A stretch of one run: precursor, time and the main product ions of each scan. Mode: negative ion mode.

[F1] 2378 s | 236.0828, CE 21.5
(89.052, 10.3)
(91.930, 11.8)
(103.919, 35.2)
(145.014, 11.1)
(145.930, 13.7)
(151.171, 11.8)
(174.009, 24.2)
(175.177, 10.1)
(176.025, 77.3)
(178.040, 100.0)
(189.096, 9.8)
(193.905, 11.6)
(231.112, 11.2)
(236.082, 29.9)

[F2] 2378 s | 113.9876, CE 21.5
(68.994, 80.2)
(69.998, 75.6)
(70.028, 5.4)
(70.963, 11.3)
(70.967, 25.5)
(97.930, 100.0)
(113.987, 15.4)

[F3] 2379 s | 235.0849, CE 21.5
(90.932, 86.3)
(102.932, 64.2)
(103.919, 77.5)
(128.984, 40.4)
(137.884, 33.3)
(145.016, 100.0)
(146.959, 50.5)
(173.011, 45.8)
(176.025, 41.0)
(199.850, 35.1)

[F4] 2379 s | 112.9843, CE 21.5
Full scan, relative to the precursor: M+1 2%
(68.994, 100.0)
(112.984, 9.2)

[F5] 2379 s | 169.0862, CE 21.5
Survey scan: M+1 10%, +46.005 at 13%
(62.968, 4.0)
(71.049, 10.6)
(96.928, 3.6)
(125.060, 8.2)
(125.096, 100.0)
(150.184, 3.7)
(169.086, 39.2)

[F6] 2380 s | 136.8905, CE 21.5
(65.892, 3.1)
(93.033, 15.7)
(136.891, 100.0)

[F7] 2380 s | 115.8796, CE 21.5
(70.491, 16.7)
(99.924, 100.0)

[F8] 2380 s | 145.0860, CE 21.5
(99.924, 6.8)
(100.932, 84.2)
(101.932, 9.2)
(115.919, 100.0)
(116.919, 11.0)
(116.927, 4.5)

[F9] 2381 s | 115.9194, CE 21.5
(70.416, 2.3)
(99.924, 11.1)
(115.919, 100.0)

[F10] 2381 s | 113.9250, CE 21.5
(61.047, 0.7)
(68.994, 8.9)
(69.998, 7.8)
(75.939, 0.7)
(97.930, 11.5)
(113.925, 100.0)

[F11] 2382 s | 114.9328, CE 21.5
(68.994, 5.3)
(71.049, 1.6)
(97.930, 9.3)
(99.924, 77.7)
(114.933, 100.0)

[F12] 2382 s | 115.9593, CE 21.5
(99.924, 100.0)
(115.957, 6.1)

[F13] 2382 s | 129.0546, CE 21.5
(84.984, 52.4)
(85.028, 78.7)
(99.924, 100.0)
(129.054, 33.2)

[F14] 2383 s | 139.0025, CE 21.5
(111.007, 100.0)
(139.003, 99.3)

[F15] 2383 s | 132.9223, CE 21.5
(100.932, 9.0)
(115.919, 100.0)
(116.920, 4.4)
(132.922, 19.7)

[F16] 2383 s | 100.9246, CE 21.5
(70.604, 5.3)
(100.925, 100.0)

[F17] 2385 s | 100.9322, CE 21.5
(99.924, 27.6)
(100.902, 0.6)
(100.925, 23.8)
(100.932, 100.0)
(100.965, 0.9)

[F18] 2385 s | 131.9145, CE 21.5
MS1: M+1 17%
(70.997, 2.8)
(99.924, 7.6)
(100.932, 6.7)
(115.919, 100.0)

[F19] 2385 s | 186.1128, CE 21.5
(69.074, 3.0)
(125.096, 60.3)
(127.951, 3.0)
(142.897, 10.9)
(158.892, 15.9)
(186.113, 100.0)

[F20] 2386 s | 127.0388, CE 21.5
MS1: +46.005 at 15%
(58.085, 34.3)
(70.980, 75.3)
(70.984, 100.0)
(83.049, 95.8)
(127.039, 70.4)

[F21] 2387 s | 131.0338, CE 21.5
(78.021, 4.0)
(85.065, 9.4)
(87.044, 23.2)
(98.938, 6.1)
(99.924, 31.8)
(113.925, 100.0)
(131.034, 9.6)

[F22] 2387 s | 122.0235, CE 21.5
(58.962, 7.8)
(66.099, 8.7)
(70.906, 18.7)
(70.911, 41.9)
(70.970, 8.0)
(80.951, 10.1)
(94.028, 30.0)
(122.024, 100.0)

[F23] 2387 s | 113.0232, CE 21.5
(68.994, 100.0)

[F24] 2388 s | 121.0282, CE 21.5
(76.106, 3.9)
(94.029, 3.8)
(95.983, 3.3)
(121.028, 100.0)

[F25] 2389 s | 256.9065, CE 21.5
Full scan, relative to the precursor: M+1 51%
(70.965, 10.9)
(97.930, 2.7)
(111.100, 2.2)
(198.864, 100.0)
(210.950, 3.4)
(227.968, 2.1)

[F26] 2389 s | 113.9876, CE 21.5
(68.994, 78.7)
(69.998, 66.7)
(97.930, 100.0)
(113.987, 11.0)

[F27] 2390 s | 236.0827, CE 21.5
(56.067, 7.4)
(68.882, 7.6)
(91.930, 15.6)
(103.919, 29.4)
(145.930, 15.5)
(174.009, 16.1)
(176.024, 47.5)
(178.040, 100.0)
(190.928, 17.9)
(236.083, 14.1)

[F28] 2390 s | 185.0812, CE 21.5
(71.032, 16.1)
(71.036, 18.8)
(107.893, 6.2)
(122.087, 6.7)
(125.096, 16.0)
(140.899, 53.7)
(141.091, 66.4)
(150.853, 6.9)
(156.894, 100.0)
(185.080, 46.9)

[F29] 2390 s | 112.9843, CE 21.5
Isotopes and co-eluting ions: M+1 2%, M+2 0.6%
(68.994, 100.0)
(112.984, 9.6)

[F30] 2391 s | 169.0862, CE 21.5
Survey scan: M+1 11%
(53.016, 4.5)
(71.049, 7.9)
(83.049, 5.3)
(97.065, 9.9)
(125.060, 5.6)
(125.096, 100.0)
(169.086, 43.7)

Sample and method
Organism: Solanum lycopersicum
Mass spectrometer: Thermo Q Exactive Plus Orbitrap
Preparation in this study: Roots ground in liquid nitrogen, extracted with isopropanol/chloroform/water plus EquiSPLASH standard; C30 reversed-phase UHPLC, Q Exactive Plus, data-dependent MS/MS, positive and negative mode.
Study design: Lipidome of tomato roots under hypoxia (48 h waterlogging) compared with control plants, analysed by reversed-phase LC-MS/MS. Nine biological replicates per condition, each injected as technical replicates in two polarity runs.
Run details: extract: isopropanol/chloroform/methanol lipid extraction; treatment: hypoxia (48 h waterlogging); strain: Moneymaker; method: C30 reversed phase, negative mode; material: roots
Data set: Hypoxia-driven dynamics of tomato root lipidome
